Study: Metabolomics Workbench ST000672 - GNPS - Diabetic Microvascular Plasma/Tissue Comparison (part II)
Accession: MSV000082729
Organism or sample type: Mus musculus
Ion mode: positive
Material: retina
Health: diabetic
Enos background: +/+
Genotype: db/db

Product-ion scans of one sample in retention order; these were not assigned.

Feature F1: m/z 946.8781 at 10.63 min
BEGIN PEAKS
  88.114,9
  184.073,4
  610.874,4
  611.870,5
  612.883,4
  641.933,4
  642.931,9
  643.940,9
  644.950,6
  946.867,100
END PEAKS

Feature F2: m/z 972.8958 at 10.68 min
BEGIN PEAKS
  88.113,5
  184.075,5
  623.284,4
  847.528,4
  847.562,5
  871.770,13
  877.603,4
  887.722,4
  937.700,5
  972.894,100
END PEAKS

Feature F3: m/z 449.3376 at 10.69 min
BEGIN PEAKS
  59.063,58
  88.114,2
  102.129,2
  337.158,2
  449.339,100
END PEAKS

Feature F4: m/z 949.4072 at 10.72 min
BEGIN PEAKS
  612.883,13
  613.897,9
  643.932,4
  644.947,27
  645.942,13
  825.807,7
  826.815,6
  889.471,4
  889.573,4
  949.404,100
END PEAKS

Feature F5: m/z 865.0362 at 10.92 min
BEGIN PEAKS
  564.542,50
  565.545,50
  577.520,13
  579.529,28
  589.552,16
  590.555,73
  591.561,100
  593.576,21
  763.607,13
  847.800,27
END PEAKS

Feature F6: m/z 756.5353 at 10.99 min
BEGIN PEAKS
  146.982,13
  184.074,13
  365.136,23
  366.136,13
  551.499,40
  551.520,29
  573.482,98
  697.473,100
  697.497,27
  754.131,14
END PEAKS

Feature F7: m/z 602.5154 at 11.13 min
BEGIN PEAKS
  88.113,59
  212.122,4
  384.320,2
  415.253,2
  416.248,2
  417.268,4
  507.150,2
  537.266,2
  555.274,3
  602.519,100
END PEAKS

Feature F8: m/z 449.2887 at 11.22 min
BEGIN PEAKS
  59.063,100
  88.115,3
  102.129,4
  350.339,3
  366.217,2
  449.289,80
END PEAKS

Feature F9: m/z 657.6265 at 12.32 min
BEGIN PEAKS
  123.117,2
  309.047,3
  310.047,3
  439.377,2
  440.380,7
  592.378,9
  621.089,3
  622.421,4
  640.449,2
  657.628,100
END PEAKS

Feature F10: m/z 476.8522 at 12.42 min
BEGIN PEAKS
  88.112,51
  263.017,37
  269.032,19
  269.047,19
  356.926,53
  356.953,50
  398.860,30
  416.925,46
  416.980,100
  440.887,16
END PEAKS

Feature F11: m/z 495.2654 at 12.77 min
BEGIN PEAKS
  102.129,4
  103.132,3
  301.142,4
  413.267,100
  495.270,19
END PEAKS

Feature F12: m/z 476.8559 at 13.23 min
BEGIN PEAKS
  88.112,62
  345.104,69
  356.925,70
  392.043,98
  398.963,91
  416.919,85
  417.004,63
  441.335,100
  458.908,89
  459.286,71
END PEAKS

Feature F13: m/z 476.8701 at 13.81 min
BEGIN PEAKS
  86.101,14
  88.111,14
  269.036,32
  345.093,27
  356.932,46
  356.953,37
  398.975,10
  416.837,20
  416.945,50
  416.982,100
END PEAKS

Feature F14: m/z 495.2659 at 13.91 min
BEGIN PEAKS
  102.128,5
  103.132,2
  301.142,4
  413.266,100
  495.270,23
END PEAKS

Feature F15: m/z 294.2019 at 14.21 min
BEGIN PEAKS
  88.114,21
  102.129,26
  161.096,61
  174.008,17
  193.121,16
  203.106,34
  221.117,100
  234.058,26
  277.180,52
  277.223,16
END PEAKS

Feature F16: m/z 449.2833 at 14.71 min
BEGIN PEAKS
  59.063,100
  102.129,4
  449.288,63
END PEAKS

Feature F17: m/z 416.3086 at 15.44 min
BEGIN PEAKS
  88.113,100
  102.130,6
  255.194,3
  329.203,2
  336.318,2
  356.012,3
  381.314,7
  399.225,5
  399.251,4
  399.336,22
END PEAKS

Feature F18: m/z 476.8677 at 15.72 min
BEGIN PEAKS
  263.017,27
  269.030,39
  345.096,44
  356.942,29
  398.962,40
  416.882,41
  416.932,41
  416.981,100
  458.889,22
  476.871,22
END PEAKS

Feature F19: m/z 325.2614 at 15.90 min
BEGIN PEAKS
  88.113,100
  127.086,8
  196.145,7
  223.105,9
  224.144,10
  238.161,20
  242.186,13
  264.989,10
  308.254,7
  325.265,74
END PEAKS

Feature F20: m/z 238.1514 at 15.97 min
BEGIN PEAKS
  84.082,5
  88.113,100
  98.976,5
  112.051,4
  154.098,6
  179.152,2
  196.108,8
  196.145,11
  221.153,11
  238.155,40
END PEAKS

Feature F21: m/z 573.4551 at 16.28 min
BEGIN PEAKS
  59.063,100
  88.112,6
  415.270,11
  453.185,20
  513.109,4
  513.157,9
  513.190,7
  513.215,4
  513.239,5
  538.486,6
END PEAKS

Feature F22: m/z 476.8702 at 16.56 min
BEGIN PEAKS
  88.115,16
  254.896,16
  263.091,21
  348.002,19
  356.947,83
  416.871,16
  416.921,26
  416.981,100
  440.866,16
  458.958,22
END PEAKS

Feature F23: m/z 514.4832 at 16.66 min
BEGIN PEAKS
  88.113,84
  102.128,3
  301.134,5
  328.208,3
  329.208,4
  371.161,2
  413.266,80
  454.247,8
  497.376,2
  514.483,100
END PEAKS

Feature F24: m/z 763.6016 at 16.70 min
BEGIN PEAKS
  184.073,14
  185.076,2
  745.548,1
  763.602,100
END PEAKS

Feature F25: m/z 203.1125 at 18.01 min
BEGIN PEAKS
  82.999,77
  101.010,53
  101.950,3
  102.089,4
  111.006,8
  125.024,6
  143.019,11
  143.056,100
  161.068,9
  203.112,38
END PEAKS

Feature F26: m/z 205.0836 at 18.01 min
BEGIN PEAKS
  59.076,15
  84.997,46
  103.009,75
  118.086,100
  118.127,16
  127.955,28
  135.084,11
  145.017,11
  145.054,48
  169.968,28
END PEAKS

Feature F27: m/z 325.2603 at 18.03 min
BEGIN PEAKS
  88.113,100
  196.146,11
  199.069,13
  204.966,15
  208.174,22
  224.109,15
  238.156,19
  242.190,16
  265.030,15
  283.169,13
END PEAKS

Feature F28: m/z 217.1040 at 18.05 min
BEGIN PEAKS
  54.989,8
  88.113,3
  98.976,100
  114.924,5
  138.916,6
  157.018,39
  158.016,17
  174.943,11
  175.983,6
  217.105,99
END PEAKS

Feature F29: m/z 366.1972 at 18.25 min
BEGIN PEAKS
  88.113,34
  181.062,3
  201.048,10
  223.104,4
  240.117,4
  243.980,4
  279.093,100
  282.183,3
  296.916,8
  348.287,3
END PEAKS

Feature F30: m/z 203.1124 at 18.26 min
BEGIN PEAKS
  83.000,100
  101.009,79
  101.951,10
  102.089,9
  102.955,8
  143.019,21
  143.055,92
  161.063,7
  186.115,6
  203.112,32
END PEAKS

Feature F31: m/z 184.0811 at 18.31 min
BEGIN PEAKS
  83.000,100
  84.083,11
  101.010,49
  101.107,9
  101.951,4
  124.024,67
  125.107,9
  143.019,5
  143.055,47
  184.081,20
END PEAKS

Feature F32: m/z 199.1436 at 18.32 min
BEGIN PEAKS
  98.961,15
  98.976,86
  116.949,11
  140.003,29
  157.096,16
  157.976,49
  158.012,27
  180.979,19
  181.029,10
  199.145,100
END PEAKS

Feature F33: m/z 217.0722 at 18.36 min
BEGIN PEAKS
  54.990,5
  98.976,100
  111.045,6
  114.918,9
  155.070,4
  157.016,41
  157.030,6
  158.012,14
  200.141,4
  217.072,10
END PEAKS

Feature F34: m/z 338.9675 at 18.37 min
BEGIN PEAKS
  98.976,34
  102.128,11
  158.997,56
  174.935,9
  219.019,47
  219.055,16
  256.166,9
  256.965,100
  279.077,11
  338.970,92
END PEAKS

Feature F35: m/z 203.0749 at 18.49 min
BEGIN PEAKS
  82.999,100
  84.001,4
  101.009,83
  102.090,4
  119.020,6
  143.020,20
  143.055,85
  161.066,6
  161.102,5
  203.077,10
END PEAKS
